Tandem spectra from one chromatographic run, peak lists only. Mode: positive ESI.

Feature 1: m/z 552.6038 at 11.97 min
214.247 9
226.252 16
228.218 13
240.261 10
254.281 100
255.290 10
268.301 16
270.277 10
282.273 9
282.312 93
283.312 19
284.298 18
296.334 11
299.308 9
311.298 14
408.467 9
464.513 32
465.522 22
471.446 8
482.534 8
487.147 9
492.542 21
492.651 8
493.557 18
506.557 10
508.542 25
509.547 29
511.560 10
520.580 11
534.554 27
534.642 9
535.556 9
550.346 10
550.588 34
550.620 45
552.598 24

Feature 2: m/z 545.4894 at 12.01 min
124.085 15
137.134 9
153.100 8
182.094 8
205.200 9
230.262 7
252.270 9
253.180 7
264.268 23
265.257 6
267.239 7
269.134 7
277.212 9
282.279 8
283.268 10
284.265 10
284.300 9
285.266 8
286.314 7
291.080 10
293.292 8
304.297 9
318.247 7
434.285 10
502.353 8
507.417 7
507.991 8
508.540 12
508.570 7
516.548 8
542.562 8
542.603 7
543.392 15
543.468 8
543.783 10
545.490 100

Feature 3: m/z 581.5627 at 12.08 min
109.103 8
120.086 7
123.122 7
172.099 8
193.159 7
241.280 6
243.300 7
245.222 13
246.234 7
254.284 88
255.288 30
256.266 12
256.296 7
263.229 11
268.300 10
282.315 100
283.316 17
285.293 14
296.325 10
298.307 12
300.330 6
327.225 7
344.306 7
492.545 45
493.556 15
494.556 10
510.560 15
512.572 10
517.014 7
520.592 8
524.599 7
553.430 7
561.564 7
578.573 11
579.357 9
579.495 59

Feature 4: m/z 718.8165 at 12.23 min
95.085 12
124.083 12
135.054 12
149.136 10
150.094 12
162.115 10
184.072 28
185.079 12
185.187 12
192.113 13
193.100 10
196.073 11
197.083 10
208.124 11
211.166 13
253.300 11
312.170 10
337.267 14
341.287 11
343.218 12
466.532 47
496.502 9
497.552 9
505.503 12
508.533 10
508.569 9
509.865 11
510.549 13
545.491 11
546.490 14
577.511 17
581.651 11
618.285 10
716.706 11
716.802 17
718.813 100

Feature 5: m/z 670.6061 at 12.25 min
124.084 11
150.062 12
163.098 11
164.115 11
166.096 53
193.119 10
283.252 9
285.107 9
287.327 9
293.124 10
311.298 16
312.298 9
324.761 10
334.167 9
363.887 11
377.256 10
399.024 9
409.286 8
464.017 9
466.533 9
493.550 12
497.546 9
504.500 10
510.558 10
539.593 9
544.977 10
545.491 26
561.396 9
605.474 10
627.619 10
651.623 9
667.705 23
668.522 9
668.625 17
668.710 10
670.605 100

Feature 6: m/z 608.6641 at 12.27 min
102.065 9
194.134 13
244.286 10
253.072 9
254.286 29
256.260 10
258.272 12
268.298 19
269.297 14
282.314 100
283.314 17
284.287 12
284.322 12
296.327 15
304.244 9
310.313 9
310.366 10
315.175 10
324.360 10
338.344 17
438.499 9
454.496 11
465.542 10
467.528 10
492.543 24
506.558 9
507.568 9
520.579 24
521.579 9
522.599 9
540.578 17
547.588 10
554.576 9
606.522 12
606.562 14
606.671 31

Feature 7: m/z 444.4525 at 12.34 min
109.080 10
123.040 13
124.085 6
133.104 13
136.021 12
139.110 10
164.841 9
164.910 9
166.097 9
166.125 12
179.099 11
230.156 10
239.058 12
289.102 10
295.747 13
337.026 5
355.290 6
356.291 8
376.288 12
387.209 7
441.479 11
442.491 6
444.454 100

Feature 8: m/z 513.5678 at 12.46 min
254.282 22
255.284 10
258.276 10
282.313 16
283.319 5
286.309 4
492.547 9
493.549 11
494.556 4
510.557 91
511.560 100
513.567 3

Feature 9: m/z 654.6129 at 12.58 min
121.077 12
147.085 12
148.087 16
148.976 15
150.096 11
199.093 11
253.268 11
254.283 16
264.262 20
279.829 10
281.284 10
282.312 25
283.258 18
289.095 12
296.288 13
322.251 12
324.360 13
325.363 12
330.330 12
365.197 12
367.202 11
375.202 12
415.365 11
439.227 11
488.547 12
491.288 11
492.546 18
522.591 10
523.623 12
537.583 12
548.617 10
611.575 13
638.594 11
651.707 21
652.574 11
654.613 100

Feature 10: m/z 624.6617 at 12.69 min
65.047 13
109.078 10
121.096 10
134.060 9
236.243 14
240.257 11
241.266 10
242.296 12
252.268 16
253.270 11
254.281 17
255.282 10
255.319 10
264.267 100
265.273 33
268.074 9
270.272 12
281.818 13
282.279 39
282.310 52
283.281 12
283.313 33
296.323 15
296.345 23
333.353 10
347.224 10
370.316 10
456.015 11
464.516 11
492.553 27
520.586 23
521.581 18
522.589 17
606.658 15
622.029 21
624.656 10

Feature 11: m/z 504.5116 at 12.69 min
103.040 16
111.097 29
111.118 16
124.088 19
129.101 18
136.063 20
164.926 18
166.094 20
240.267 20
263.008 16
263.792 18
264.270 15
279.131 19
297.239 18
321.110 16
322.348 15
345.183 20
359.295 16
373.363 19
415.251 19
422.444 19
423.351 16
427.422 16
434.002 21
438.457 19
452.985 16
456.380 16
457.396 26
459.306 18
501.367 22
502.267 20
502.360 18
502.400 25
502.480 19
502.522 17
504.513 100

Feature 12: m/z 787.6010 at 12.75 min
81.102 8
124.092 6
125.001 7
132.992 7
135.126 6
139.089 7
148.991 7
164.006 5
180.112 8
184.073 100
184.981 6
185.077 22
185.116 6
218.922 5
251.122 6
251.166 8
254.171 6
309.277 6
310.283 5
337.270 6
351.106 6
467.003 5
472.262 5
494.566 7
510.556 17
510.650 5
522.582 5
523.591 7
525.462 5
602.583 6
649.536 6
725.482 6
747.507 5
784.574 7
784.684 5
787.608 16

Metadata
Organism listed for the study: Pseudomonas aeruginosa group
MS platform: maXis
Health: cystic fibrosis
Material: sputum (uncultured)
Title: WinCF pH Experiments
